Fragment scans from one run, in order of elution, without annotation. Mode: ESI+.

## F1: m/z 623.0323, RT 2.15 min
strong (>30%): 477.988 540.006 558.017 623.031
medium (5-30%): 289.940 331.954 351.960 393.972 413.978 415.971 455.987 457.986 475.992 541.012
weak (<5%): 290.931 291.939 329.958 352.944 353.955 373.962 391.972 478.990 494.003 559.021

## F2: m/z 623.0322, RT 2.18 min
strong (>30%): 477.990 540.006 558.017 623.032
medium (5-30%): 269.941 289.946 331.952 351.962 352.947 393.969 413.977 415.971 455.987 457.985 475.996 478.985 541.014 559.024
weak (<5%): 125.995 287.948 290.928 291.940 329.958 333.941 353.956 373.967 391.974 416.964

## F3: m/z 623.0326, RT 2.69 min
strong (>30%): 477.989 540.005 558.016 623.031
medium (5-30%): 289.946 331.954 351.959 353.952 373.964 393.970 395.971 413.977 415.972 455.988 457.985 475.995 541.006
weak (<5%): 125.994 204.974 269.939 287.946 290.928 291.941 292.924 329.961 349.965 354.939 394.962 478.982 539.889 559.021

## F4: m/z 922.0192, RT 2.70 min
strong (>30%): 301.067 922.015
weak (<5%): 301.146 302.046 302.081 597.069 677.974 761.276

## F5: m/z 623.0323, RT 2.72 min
strong (>30%): 477.989 540.005 558.014 623.034
medium (5-30%): 289.945 329.958 331.951 351.960 353.957 393.970 395.965 413.975 415.972 455.988 457.984 475.992 478.992 541.008
weak (<5%): 245.937 269.937 287.947 290.927 311.944 333.947 349.963 373.965 559.024

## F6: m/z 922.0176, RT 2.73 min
strong (>30%): 922.021
medium (5-30%): 301.072
weak (<5%): 199.138 301.141 302.148 303.063 303.087 529.101 789.994

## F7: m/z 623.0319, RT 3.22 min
strong (>30%): 477.990 540.006 558.016 623.031
medium (5-30%): 269.939 287.947 289.941 331.954 351.960 353.959 393.969 413.974 415.972 455.987 457.984 475.993 478.988 541.008
weak (<5%): 125.994 290.925 291.940 292.923 352.944 373.961 391.957 416.958 559.024

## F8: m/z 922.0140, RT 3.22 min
strong (>30%): 922.010
medium (5-30%): 301.147
weak (<5%): 301.109 350.245 677.979 718.757 789.995

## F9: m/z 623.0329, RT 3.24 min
strong (>30%): 477.988 540.007 558.017 623.032
medium (5-30%): 289.942 331.954 351.961 353.959 393.972 413.974 415.971 455.988 457.984 475.992 541.005 559.027
weak (<5%): 168.006 204.973 247.930 269.939 274.931 287.944 290.926 291.938 309.953 329.959 333.948 349.966 371.967 373.973 395.965 411.975 478.981

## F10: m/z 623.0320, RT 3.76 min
strong (>30%): 477.989 540.005 558.018 623.031
medium (5-30%): 289.943 331.954 333.950 351.957 353.954 393.971 395.970 413.974 415.968 455.988 457.974 475.991 478.980 541.008 559.018
weak (<5%): 204.976 269.940 287.952 290.927 291.937 311.946 329.957 349.964 352.943 373.968 411.984

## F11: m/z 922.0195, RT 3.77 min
strong (>30%): 922.014
medium (5-30%): 301.140 302.136 789.998
weak (<5%): 122.941

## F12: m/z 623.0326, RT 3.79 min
strong (>30%): 477.989 540.006 558.015 623.031
medium (5-30%): 289.943 331.953 333.952 351.961 353.950 393.969 413.978 415.974 455.988 457.986 475.991 478.993 541.007 559.021
weak (<5%): 269.939 287.952 291.938 311.950 329.964 373.960 391.972 395.969

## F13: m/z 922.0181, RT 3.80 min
strong (>30%): 922.017
medium (5-30%): 301.140
weak (<5%): 135.008 789.967 885.319

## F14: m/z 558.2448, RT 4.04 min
strong (>30%): 558.248
weak (<5%): 124.016 148.063 149.030 173.141 183.121

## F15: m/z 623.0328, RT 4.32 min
strong (>30%): 477.990 540.006 558.015 623.033
medium (5-30%): 289.943 331.953 351.960 393.970 413.976 415.972 455.985 457.981 475.992 541.010
weak (<5%): 245.935 269.937 287.943 290.928 291.945 311.952 329.958 333.952 349.963 352.947 353.958 395.963 416.959 478.988

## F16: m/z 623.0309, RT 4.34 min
strong (>30%): 477.985 540.005 558.019 623.031
medium (5-30%): 287.948 289.943 331.952 351.957 393.968 395.965 413.978 415.970 416.962 455.984 457.984 475.995 478.987 541.013
weak (<5%): 125.994 269.936 291.938 329.950 333.948 349.968 352.950 353.950 373.963 559.023

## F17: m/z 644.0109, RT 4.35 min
strong (>30%): 554.244
medium (5-30%): 554.167 555.242 556.250 572.267 644.010
weak (<5%): 147.997 465.322 521.236 536.210 536.240 552.226 555.102 555.158 556.194 560.273 573.258 582.242 585.360 595.281

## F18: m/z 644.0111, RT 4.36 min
strong (>30%): 554.249
medium (5-30%): 536.229 554.130 555.253 556.230 572.256 641.176 644.014
weak (<5%): 127.133 350.024 388.859 526.272 556.082 557.251 560.258 560.298 573.276 602.006

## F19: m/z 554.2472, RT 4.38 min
strong (>30%): 554.247
medium (5-30%): 147.974 148.006 208.050 309.216 413.267 484.239 502.260 503.266 520.272 536.245 538.241
weak (<5%): 102.088 154.910 167.014 227.179 337.273 364.147 395.269 502.173 537.230 538.283

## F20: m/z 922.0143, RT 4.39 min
strong (>30%): 922.013
medium (5-30%): 301.140 560.261 561.258
weak (<5%): 135.016 520.828 605.531 672.110 678.002 920.408

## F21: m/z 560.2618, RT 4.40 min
strong (>30%): 560.261
medium (5-30%): 558.234
weak (<5%): 175.033 187.159 218.142 241.995 367.048 441.170 442.160 524.245

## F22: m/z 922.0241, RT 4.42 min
strong (>30%): 922.013
medium (5-30%): 560.262 789.991
weak (<5%): 225.135 301.128 302.134 708.208

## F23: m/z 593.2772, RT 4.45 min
strong (>30%): 593.271
weak (<5%): 142.939 459.290 473.316 491.331 493.321 495.308 590.136 590.222

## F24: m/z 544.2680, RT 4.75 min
strong (>30%): 544.273
medium (5-30%): 542.247
weak (<5%): 119.083 312.965 329.044 349.298 433.010

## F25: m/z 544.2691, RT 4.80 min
strong (>30%): 544.267
weak (<5%): 110.100 140.074 227.180 445.305 527.272

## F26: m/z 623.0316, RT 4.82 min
strong (>30%): 477.989 540.005 558.017 623.030
medium (5-30%): 287.941 289.946 290.930 331.955 351.961 373.963 393.970 413.975 415.971 455.988 457.982 475.994 478.983 541.014
weak (<5%): 125.995 204.973 269.938 291.936 292.923 329.955 332.945 349.967 352.941 353.951 354.940 391.974 394.975 395.963 476.993 494.004 496.001 559.013

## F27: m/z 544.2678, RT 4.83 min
strong (>30%): 544.270
weak (<5%): 135.003 135.119 339.269 367.043 466.100

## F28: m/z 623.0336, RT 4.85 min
strong (>30%): 477.988 540.006 558.016 623.031
medium (5-30%): 269.936 287.945 289.944 290.930 291.942 311.946 331.951 351.959 353.954 371.972 393.971 413.975 415.975 455.985 457.988 475.992 478.986 541.005
weak (<5%): 245.936 274.931 373.969 391.969 395.967 476.999 493.996 559.010

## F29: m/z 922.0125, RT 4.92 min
strong (>30%): 922.013
medium (5-30%): 135.008 174.013 247.026 301.130 337.271 353.016 599.493 717.109
weak (<5%): 155.007 314.806 602.256 611.225

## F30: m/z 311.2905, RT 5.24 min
strong (>30%): 294.280
medium (5-30%): 95.088 149.017 262.259 264.264 266.287 276.269 294.231 295.276
weak (<5%): 112.070 121.094

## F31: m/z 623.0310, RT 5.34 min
strong (>30%): 477.990 540.004 558.016 623.031
medium (5-30%): 287.951 289.945 291.940 331.951 351.961 373.970 393.973 395.968 413.975 415.966 455.987 457.982 475.990 478.981 496.005 541.009
weak (<5%): 125.993 247.928 269.935 288.935 290.928 292.923 309.953 329.959 333.953 349.961 353.955 371.959 394.969 411.979 416.961 559.022

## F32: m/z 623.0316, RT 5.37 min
strong (>30%): 477.989 540.007 558.017 623.031
medium (5-30%): 287.949 289.946 290.929 329.955 331.958 351.955 353.956 373.963 393.970 395.970 413.981 415.970 455.986 457.979 475.993 478.980 541.013
weak (<5%): 125.993 204.976 269.939 274.932 291.944 333.949 352.942 371.960 391.980 411.980 416.963 437.203 476.999 542.003 559.016

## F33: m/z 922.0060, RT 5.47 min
strong (>30%): 922.008
medium (5-30%): 104.113 135.006 164.996 244.919 283.258 337.278 444.225 688.851

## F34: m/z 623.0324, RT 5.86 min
strong (>30%): 477.987 540.006 623.032
medium (5-30%): 287.946 289.947 311.943 331.957 333.948 351.959 393.967 413.978 415.973 455.989 457.979 475.994 478.982 541.007 558.014
weak (<5%): 248.983 290.926 291.939 309.952 329.958 349.962 352.949 353.955 371.972 373.963 391.976 395.967 414.966 416.966 433.986 539.862 559.022

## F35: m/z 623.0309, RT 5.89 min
strong (>30%): 477.988 540.007 558.015 623.032
medium (5-30%): 204.976 289.943 331.953 333.949 351.956 352.941 393.970 413.978 415.971 455.986 475.988 541.010
weak (<5%): 125.994 245.935 274.934 287.953 290.932 292.925 349.964 353.951 354.939 373.966 391.969 395.961 414.955 416.959 456.996 457.980 478.992 559.023

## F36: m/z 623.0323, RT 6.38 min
strong (>30%): 540.007 558.016 623.033
medium (5-30%): 125.994 289.941 331.954 333.954 351.959 393.969 413.975 415.973 455.986 457.987 475.995 477.989 478.994 541.008
weak (<5%): 184.070 245.936 274.932 287.945 290.924 291.931 329.950 349.962 352.949 353.934 353.967 373.961 394.972 395.971 416.958 456.996 478.968 519.998 559.018

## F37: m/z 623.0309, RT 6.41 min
strong (>30%): 477.987 540.005 558.013 623.031
medium (5-30%): 269.937 287.948 289.941 291.939 331.951 333.950 351.964 353.951 393.968 413.974 415.972 455.987 457.984 475.991 478.993 541.004
weak (<5%): 184.073 204.977 227.989 290.935 291.904 311.948 332.948 352.947 354.936 371.966 393.911 395.971 411.981 457.949 494.001 559.019

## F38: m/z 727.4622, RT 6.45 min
strong (>30%): 727.462
medium (5-30%): 184.076
weak (<5%): 134.993 188.967 468.902 487.292 668.199 709.047

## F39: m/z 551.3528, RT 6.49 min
strong (>30%): 551.353
medium (5-30%): 184.073
weak (<5%): 104.109 127.029 135.001 155.055 180.092 185.084 199.088 215.090 223.142 287.128 339.219 341.257 425.176 425.213 427.180 461.254 465.248

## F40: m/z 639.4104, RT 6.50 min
strong (>30%): 639.407
medium (5-30%): 184.075 264.270
weak (<5%): 107.034 127.053 137.141 167.035 252.010 275.097 282.280 561.149

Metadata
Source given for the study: animalia
Mass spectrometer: maXis
Preparation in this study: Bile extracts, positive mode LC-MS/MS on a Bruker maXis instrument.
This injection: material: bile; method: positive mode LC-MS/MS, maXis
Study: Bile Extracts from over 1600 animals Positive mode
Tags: Bile Acids, Animals, Bile Salts
Repository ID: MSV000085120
